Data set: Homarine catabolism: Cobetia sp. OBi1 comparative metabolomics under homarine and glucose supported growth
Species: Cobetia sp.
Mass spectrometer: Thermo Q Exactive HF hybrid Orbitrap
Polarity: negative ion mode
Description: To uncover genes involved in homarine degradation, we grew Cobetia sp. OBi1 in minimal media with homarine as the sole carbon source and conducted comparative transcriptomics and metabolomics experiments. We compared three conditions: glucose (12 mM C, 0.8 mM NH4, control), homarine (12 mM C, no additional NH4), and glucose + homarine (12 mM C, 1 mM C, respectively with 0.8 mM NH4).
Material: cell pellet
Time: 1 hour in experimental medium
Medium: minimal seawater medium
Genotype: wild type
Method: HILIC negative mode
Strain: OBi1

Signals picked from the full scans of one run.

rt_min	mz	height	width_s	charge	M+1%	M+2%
0.25	75.008	6.4e5	68	-	-	-
0.25	141.000	5.6e5	10	-	-	-
0.33	106.040	7.4e6	6	1	5	-
0.33	107.035	8.7e5	7	-	-	-
0.33	132.056	7.5e5	4	-	-	-
0.33	145.051	4.9e5	5	-	-	-
0.33	120.056	4.1e5	6	-	-	-
0.33	130.040	3.3e5	6	-	-	-
0.33	131.035	3.1e5	6	-	-	-
0.33	105.045	3.1e5	6	-	-	-
0.35	112.998	7.1e5	48	-	-	-
0.35	91.029	6.2e5	7	-	-	-
0.35	133.051	3.1e5	6	-	-	-
0.37	96.976	3.9e5	15	-	-	-
0.44	61.987	3.9e6	4	-	-	-
0.47	96.976	4.5e5	7	-	-	-
0.50	96.959	5.6e5	33	-	-	-
0.52	61.987	3.6e6	6	-	-	-
0.60	120.056	3.1e5	5	-	-	-
0.62	61.987	3.2e6	6	-	-	-
0.69	106.040	7.6e6	4	1	6	-
0.69	83.024	1.6e6	4	-	-	-
0.69	107.035	1.2e6	4	-	-	-
0.69	109.040	1.1e6	4	1	6	-
0.69	65.013	9.0e5	4	-	-	-
0.69	91.029	8.3e5	4	1	6	-
0.69	82.040	8.1e5	4	-	-	-
0.69	92.024	6.4e5	4	-	-	-
0.69	132.056	5.6e5	4	-	-	-
0.69	86.024	4.7e5	64	-	-	-
0.69	68.013	4.4e5	4	-	-	-
0.69	145.051	4.3e5	4	-	-	-
0.69	76.987	3.8e5	7	-	-	-
0.69	120.056	3.8e5	4	-	-	-
0.69	82.029	3.5e5	4	-	-	-
0.69	133.051	3.5e5	4	-	-	-
0.69	136.051	3.4e5	4	-	-	-
0.69	121.051	3.4e5	4	-	-	-
0.69	163.062	3.1e5	4	-	-	-
0.69	81.045	2.9e5	4	-	-	-
0.70	61.987	2.8e6	4	-	-	-
0.82	61.987	2.6e6	8	-	-	-
0.84	61.997	3.7e5	10	-	-	-
0.96	112.998	4.5e5	78	-	-	-
0.97	96.959	4.0e5	10	-	-	-
1.09	61.987	2.3e6	16	-	-	-
1.13	96.959	3.5e5	8	-	-	-
1.35	96.959	3.5e5	8	-	-	-
1.37	75.008	4.6e5	11	-	-	-
1.37	733.502	3.1e5	6	1	43	16
1.38	61.987	2.2e6	11	-	-	-
1.44	283.264	2.6e6	14	1	18	-
1.44	281.249	4.6e5	9	1	19	-
1.47	255.233	3.0e6	16	1	17	2
1.49	248.080	5.2e5	11	2	29	-
1.52	215.165	1.0e6	7	1	13	-
1.52	199.170	9.0e5	8	1	13	-
1.57	171.138	2.8e6	7	1	11	-
1.57	162.982	4.2e5	5	-	-	-
1.59	75.008	4.8e5	39	-	-	-
1.59	173.118	3.2e5	7	1	10	-
1.61	157.123	4.5e6	6	1	9	-
1.61	61.987	2.6e6	10	-	-	-
1.67	143.107	3.4e6	7	1	8	-
1.76	96.959	3.5e5	13	-	-	-
1.78	61.987	2.5e6	19	-	-	-
1.78	129.091	1.9e6	6	1	8	-
1.78	242.176	5.1e5	7	1	14	-
1.83	207.012	1.1e6	7	1	10	4
1.85	112.984	5.1e5	3	-	-	-
1.94	106.040	3.7e6	17	1	5	-
1.94	65.013	3.5e5	10	-	-	-
1.94	92.024	3.0e5	10	-	-	-
1.97	115.075	1.1e7	6	1	7	-
2.04	138.019	5.4e5	10	-	-	-
2.07	96.959	4.0e5	27	-	-	-
2.11	106.040	6.3e6	5	1	5	1
2.11	109.040	8.6e5	5	1	5	-
2.11	91.029	7.6e5	5	1	4	3
2.11	132.056	4.7e5	5	-	-	-
2.11	145.051	3.7e5	5	-	-	-
2.11	120.056	3.3e5	5	-	-	-
2.13	83.024	1.1e6	5	-	-	-
2.13	107.035	9.1e5	5	-	-	-
2.13	135.044	8.5e5	6	-	-	-
2.13	65.013	7.4e5	4	-	-	-
2.13	82.040	5.6e5	4	-	-	-
2.13	92.024	5.1e5	5	1	4	-
2.13	76.987	3.3e5	3	-	-	-
2.13	68.013	2.9e5	5	-	-	-
2.14	75.008	4.7e5	30	-	-	-
2.18	61.987	2.8e6	15	-	-	-
2.19	116.927	5.3e5	119	-	-	-
2.19	169.008	4.5e5	5	-	-	-
2.21	132.056	5.1e5	7	1	9	-
2.21	112.998	3.8e5	14	-	-	-
2.24	237.124	5.2e5	31	1	13	-
2.26	101.060	5.0e6	4	1	5	-
2.28	61.987	2.6e6	9	-	-	-
2.28	91.021	2.5e6	5	-	-	-
2.28	209.045	2.1e6	3	1	9	-
2.28	159.102	4.3e5	4	-	-	-
2.28	103.039	4.3e5	5	-	-	-
2.28	143.070	3.0e5	4	-	-	-
2.29	121.028	2.5e6	4	1	9	-
2.29	357.062	7.8e5	4	-	-	-
2.29	178.027	6.6e5	4	-	-	-
2.29	99.008	5.0e5	5	-	-	-
2.29	129.055	3.5e5	4	-	-	-
2.29	131.034	3.2e5	5	-	-	-
2.29	312.171	3.0e5	4	-	-	-
2.29	113.035	3.0e5	6	-	-	-
2.31	85.028	4.2e5	16	-	-	-
2.34	87.044	5.1e5	9	1	5	-
2.38	154.947	5.6e5	110	-	-	-
2.39	61.987	2.5e6	5	-	-	-
2.39	114.935	7.4e5	160	-	-	-
2.41	172.957	2.0e6	156	-	-	-
2.41	166.054	1.5e6	490	-	-	-
2.43	337.906	4.9e5	44	-	-	-
2.44	96.959	6.7e5	30	-	-	-
2.46	116.933	3.3e5	18	-	-	-
2.48	124.990	1.1e6	17	-	-	-
2.55	65.013	3.5e5	5	-	-	-
2.55	92.024	3.2e5	5	-	-	-
2.58	116.933	3.1e5	10	-	-	-
2.66	132.056	4.0e5	7	1	9	-
2.70	61.987	2.4e6	10	-	-	-
2.78	65.013	3.4e5	10	-	-	-
2.80	106.040	4.6e6	14	1	5	1
2.80	107.035	6.6e5	15	1	6	-
2.80	91.029	5.0e5	14	-	-	-
2.80	120.056	3.2e5	7	-	-	-
2.85	116.933	3.0e5	78	-	-	-
2.87	114.935	6.1e5	12	-	-	-
2.92	125.035	1.3e6	35	1	7	-
2.92	133.991	6.3e5	26	-	-	-
2.95	106.040	4.9e6	4	1	5	-
2.95	109.040	7.3e5	4	-	-	-
2.95	107.035	6.8e5	4	-	-	-
2.95	132.056	4.1e5	4	-	-	-
2.95	92.024	3.7e5	4	-	-	-
2.99	61.987	2.4e6	10	-	-	-
3.00	114.935	6.1e5	16	-	-	-
3.02	129.060	6.8e6	21	1	6	1
3.07	157.015	8.2e5	495	-	-	-
3.07	75.008	5.4e5	33	-	-	-
3.07	210.059	4.4e5	16	1	11	-
3.07	93.033	3.0e5	33	-	-	-
3.12	106.040	5.6e6	13	1	5	-
3.12	109.040	5.9e5	11	-	-	-
3.12	132.056	5.1e5	13	-	-	-
3.12	120.056	3.3e5	9	-	-	-
3.12	145.051	2.9e5	12	-	-	-
3.16	112.998	3.7e5	52	-	-	-
3.17	61.987	3.3e6	22	-	-	-
3.17	85.028	4.6e5	66	1	7	-
3.37	112.998	3.5e5	38	-	-	-
3.42	186.006	4.7e5	25	-	-	-
3.44	114.935	5.5e5	24	-	-	-
3.47	106.040	6.0e6	4	1	5	1
3.47	107.035	8.5e5	7	1	4	-
3.47	109.040	7.0e5	16	-	-	-
3.47	91.029	6.4e5	7	-	-	-
3.47	65.013	5.3e5	4	-	-	-
3.47	132.056	4.9e5	6	1	8	-
3.47	92.024	4.2e5	5	-	-	-
3.47	120.056	3.7e5	6	-	-	-
3.47	145.051	3.0e5	5	-	-	-
3.51	61.987	2.4e6	6	-	-	-
3.63	109.040	6.6e5	4	-	-	-
3.66	114.935	4.7e5	14	-	-	-
3.68	61.987	2.3e6	13	-	-	-
3.68	87.008	1.2e6	29	1	4	-
3.68	274.094	6.7e5	31	-	-	-
3.71	82.040	3.7e5	13	-	-	-
3.73	106.040	5.2e6	10	1	5	-
3.73	107.035	7.7e5	10	-	-	-
3.73	65.013	4.6e5	10	-	-	-
3.73	132.056	4.4e5	10	-	-	-
3.73	92.024	4.2e5	13	-	-	-
3.73	145.051	3.1e5	3	-	-	-
3.86	111.019	2.0e6	17	1	5	-
3.88	189.033	5.5e5	46	-	-	-
3.96	96.959	3.2e5	6	-	-	-
4.00	61.987	2.8e6	8	-	-	-
4.00	114.935	5.3e5	30	-	-	-
4.00	112.998	3.3e5	14	-	-	-
4.10	107.035	9.7e5	6	-	-	-
4.13	106.040	6.6e6	5	1	5	-
4.13	109.040	8.4e5	6	1	6	-
4.13	91.029	7.2e5	6	-	-	-
4.13	82.040	6.0e5	5	-	-	-
4.13	92.024	5.0e5	5	-	-	-
4.13	132.056	4.8e5	6	-	-	-
4.13	120.056	3.6e5	6	-	-	-
4.13	145.051	3.5e5	5	-	-	-
4.15	65.013	7.2e5	5	-	-	-
4.16	205.159	3.2e5	483	-	-	-
4.18	235.953	5.3e5	32	-	-	-
4.20	126.904	1.2e6	18	-	-	-
4.25	96.959	5.3e5	26	-	-	-
4.30	61.987	2.1e7	24	-	-	-
4.30	146.965	4.5e5	22	-	-	-
4.33	75.008	4.4e5	6	-	-	-
4.35	106.040	5.5e6	6	1	4	-
4.35	107.035	8.7e5	6	-	-	-
4.35	132.056	4.7e5	6	1	10	-
4.35	145.051	3.0e5	5	-	-	-
4.38	180.094	4.3e5	37	-	-	-
4.40	179.087	3.2e6	37	1	8	1
4.56	329.085	7.3e5	28	1	10	-
4.61	106.040	4.3e6	5	1	5	-
4.61	132.056	3.2e5	4	-	-	-
4.62	96.959	3.6e5	58	-	-	-
4.64	139.031	3.9e6	31	1	6	-
4.64	266.090	9.4e5	29	-	-	-
4.64	271.075	2.9e5	27	-	-	-
4.73	134.046	1.5e7	33	1	5	-
4.75	164.071	1.8e6	28	-	-	-
4.80	61.001	3.9e5	42	-	-	-
4.85	103.039	9.5e6	46	1	5	-
4.85	80.964	1.3e6	210	-	-	-
4.86	114.935	5.6e5	48	-	-	-
4.88	89.023	6.4e5	54	-	-	-
4.99	248.973	1.0e7	480	-	-	-
4.99	106.040	4.0e6	5	1	6	-
4.99	83.024	9.7e5	27	-	-	-
4.99	91.029	4.6e5	6	-	-	-
4.99	65.013	4.1e5	6	-	-	-
4.99	92.024	3.7e5	5	-	-	-
4.99	132.056	3.0e5	6	-	-	-
5.00	116.927	3.8e5	125	-	-	-
5.02	85.028	3.0e5	88	-	-	-
5.11	160.061	1.1e6	48	-	-	-
5.17	106.040	5.9e6	5	1	5	-
5.17	107.035	8.1e5	8	-	-	-
5.17	109.040	7.4e5	8	-	-	-
5.17	91.029	5.8e5	6	-	-	-
5.17	132.056	4.6e5	7	1	7	-
5.17	82.040	4.6e5	6	-	-	-
5.17	92.024	4.1e5	5	-	-	-
5.17	120.056	3.2e5	6	-	-	-
5.19	65.013	5.1e5	6	-	-	-
5.19	145.051	3.1e5	6	-	-	-
5.22	114.935	4.8e5	11	-	-	-
5.24	61.987	2.2e6	8	-	-	-
5.35	114.935	4.9e5	4	-	-	-
5.40	61.987	2.3e6	8	-	-	-
5.54	61.987	2.0e6	12	-	-	-
5.54	114.935	5.3e5	7	-	-	-
5.54	65.013	4.3e5	7	-	-	-
5.61	107.035	7.7e5	6	-	-	-
5.61	132.056	4.4e5	5	-	-	-
5.67	114.935	6.4e5	15	-	-	-
5.68	139.058	6.6e5	27	1	8	-
5.68	96.959	3.3e5	37	-	-	-
5.68	116.933	2.9e5	22	-	-	-
5.71	106.040	7.0e6	8	1	5	1
5.71	107.035	9.2e5	9	1	4	-
5.71	132.056	6.4e5	5	-	-	-
5.71	91.029	6.3e5	10	1	4	-
5.71	120.056	4.3e5	5	-	-	-
5.71	145.051	4.1e5	9	-	-	-
5.71	130.040	3.2e5	5	-	-	-
5.71	105.045	3.1e5	5	-	-	-
5.73	133.051	3.0e5	6	-	-	-
5.74	159.077	3.1e5	56	-	-	-
5.79	109.040	8.0e5	11	-	-	-
5.79	65.013	6.3e5	7	-	-	-
5.79	82.040	5.4e5	10	-	-	-
5.79	92.024	4.3e5	9	-	-	-
5.79	68.013	3.1e5	6	-	-	-
5.87	61.987	2.1e6	18	-	-	-
5.92	306.058	1.2e6	31	-	-	-
5.94	111.019	4.7e6	30	-	-	-
5.94	243.062	4.2e6	28	1	9	1
5.97	114.935	5.8e5	15	-	-	-
6.02	61.987	1.9e6	6	-	-	-
6.03	83.024	1.2e6	9	-	-	-
6.03	82.040	4.2e5	6	-	-	-
6.03	145.051	3.8e5	4	-	-	-
6.13	114.935	5.6e5	43	-	-	-
6.20	61.987	2.2e6	12	-	-	-
6.20	96.959	2.9e5	13	-	-	-
6.32	126.997	1.3e6	47	-	-	-
6.32	155.009	3.2e5	51	-	-	-
6.37	106.040	4.4e6	6	1	5	-
6.37	109.040	6.3e5	13	-	-	-
6.37	91.029	5.0e5	10	-	-	-
6.37	120.056	3.0e5	5	-	-	-
6.39	107.035	7.0e5	6	-	-	-
6.39	65.013	6.4e5	5	-	-	-
6.39	75.008	4.6e5	125	-	-	-
6.39	92.024	4.3e5	11	-	-	-
6.39	76.987	3.5e5	6	-	-	-
6.42	135.030	1.3e6	27	-	-	-
6.45	132.056	4.3e5	4	-	-	-
6.48	61.987	2.4e6	14	-	-	-
6.48	128.034	1.4e6	52	-	-	-
6.50	76.969	1.4e6	493	-	-	-
6.50	135.944	6.5e5	90	-	-	-
6.57	130.086	3.9e5	15	-	-	-
6.58	135.944	6.1e5	20	-	-	-
6.60	95.979	1.2e6	481	-	-	-
6.64	130.086	4.2e5	36	1	8	-
6.65	106.040	3.6e6	7	1	5	-
6.65	107.035	6.0e5	6	-	-	-
6.65	132.056	3.6e5	6	-	-	-
6.69	61.987	2.2e6	8	-	-	-
6.72	65.013	3.0e5	5	-	-	-
6.82	61.987	2.3e6	12	-	-	-
6.92	114.935	4.4e5	25	-	-	-
6.94	172.957	2.6e6	59	-	-	-
6.94	135.944	6.0e5	54	-	-	-
6.94	232.925	3.0e5	50	-	-	-
6.94	151.062	3.0e5	29	-	-	-
6.97	116.927	3.5e5	32	-	-	-
6.97	107.035	3.4e5	14	-	-	-
6.99	154.947	7.7e5	58	-	-	-
7.02	61.987	2.0e6	13	-	-	-
7.04	146.045	3.2e5	19	1	8	-
7.07	94.979	2.3e7	495	-	-	-
7.07	96.976	8.7e5	475	-	-	-
7.28	65.013	3.1e5	8	-	-	-
7.28	82.040	3.0e5	13	-	-	-
7.29	83.024	8.7e5	144	-	-	-
7.32	114.935	4.0e5	10	-	-	-
7.39	61.987	1.5e6	5	-	-	-
7.40	75.008	4.8e5	126	-	-	-
7.40	61.001	4.1e5	27	-	-	-
7.42	106.040	3.9e6	4	1	5	-
7.42	107.035	6.5e5	4	-	-	-
7.42	91.029	3.7e5	5	-	-	-
7.42	132.056	3.7e5	4	-	-	-
7.45	61.987	1.4e6	7	-	-	-
7.50	303.681	7.1e5	54	-	-	-
7.50	301.683	6.0e5	54	-	-	-
7.52	142.916	3.4e6	51	1	1	-
7.52	178.844	3.1e5	44	-	-	-
7.52	180.842	3.1e5	42	-	-	-
7.53	78.918	2.2e7	49	-	-	-
7.56	96.959	4.3e5	257	-	-	-
7.58	80.916	2.7e7	49	-	-	-
7.63	140.918	3.4e6	51	-	-	-
7.71	61.997	3.9e5	6	-	-	-
7.75	182.824	4.0e5	60	-	-	-
7.77	169.849	3.7e5	60	-	-	-
7.83	61.987	1.8e6	24	-	-	-
7.87	80.964	1.2e6	45	-	-	-
7.88	254.882	2.0e6	77	-	-	-
7.92	107.035	4.5e5	10	-	-	-
7.94	305.679	3.5e5	54	-	-	-
7.99	252.884	2.0e6	75	-	-	-
7.99	330.862	4.0e5	34	1	17	89
8.00	61.001	3.3e5	58	-	-	-
8.14	61.987	1.7e6	9	-	-	-
8.14	61.997	3.9e5	8	-	-	-
8.20	242.078	1.6e6	16	1	11	-
8.25	132.867	3.2e5	9	-	-	-
8.27	61.987	1.8e6	5	-	-	-
8.29	278.055	2.9e5	16	1	15	39
8.32	116.071	9.3e5	30	1	8	-
8.35	176.904	3.2e5	29	-	-	-
8.37	92.927	4.5e5	7	-	-	-
8.38	258.982	4.3e5	45	-	-	-
8.38	260.980	4.2e5	44	1	9	-
8.42	80.964	6.3e5	4	-	-	-
8.47	153.039	1.1e6	17	1	5	-
8.47	150.041	3.2e5	17	-	-	-
8.48	94.924	3.9e5	15	-	-	-
8.51	61.987	2.6e6	13	-	-	-
8.51	151.025	1.9e6	18	1	6	-
8.53	80.964	9.5e5	28	-	-	-
8.55	61.996	3.5e5	4	-	-	-
8.56	134.894	9.0e5	50	-	-	-
8.56	169.833	4.5e5	38	-	-	-
8.56	256.060	3.4e5	34	1	14	29
8.58	130.956	9.8e5	57	-	-	-
8.60	208.934	3.4e6	51	-	-	-
8.60	210.931	1.4e6	45	-	-	-
8.60	209.934	3.5e5	51	-	-	-
8.60	136.891	3.0e5	106	-	-	-
8.71	286.912	5.1e5	46	-	-	-
8.71	312.909	3.5e5	32	1	25	-
8.74	107.035	4.8e5	7	-	-	-
8.79	112.998	3.2e5	10	-	-	-
8.81	330.919	6.3e5	31	1	24	-
8.89	106.040	2.6e6	13	1	6	-
8.89	107.035	5.2e5	11	-	-	-
8.89	145.051	2.9e5	10	-	-	-
8.89	81.045	2.9e5	14	-	-	-
8.93	135.944	7.7e5	184	-	-	-
8.94	80.916	3.8e5	15	-	-	-
8.94	112.998	3.1e5	17	-	-	-
9.04	74.939	4.3e5	20	-	-	-
9.04	137.940	3.1e5	319	-	-	-
9.18	318.061	1.6e6	16	1	11	36
9.18	282.085	1.5e6	16	-	-	-
9.20	323.047	4.5e5	14	1	13	33
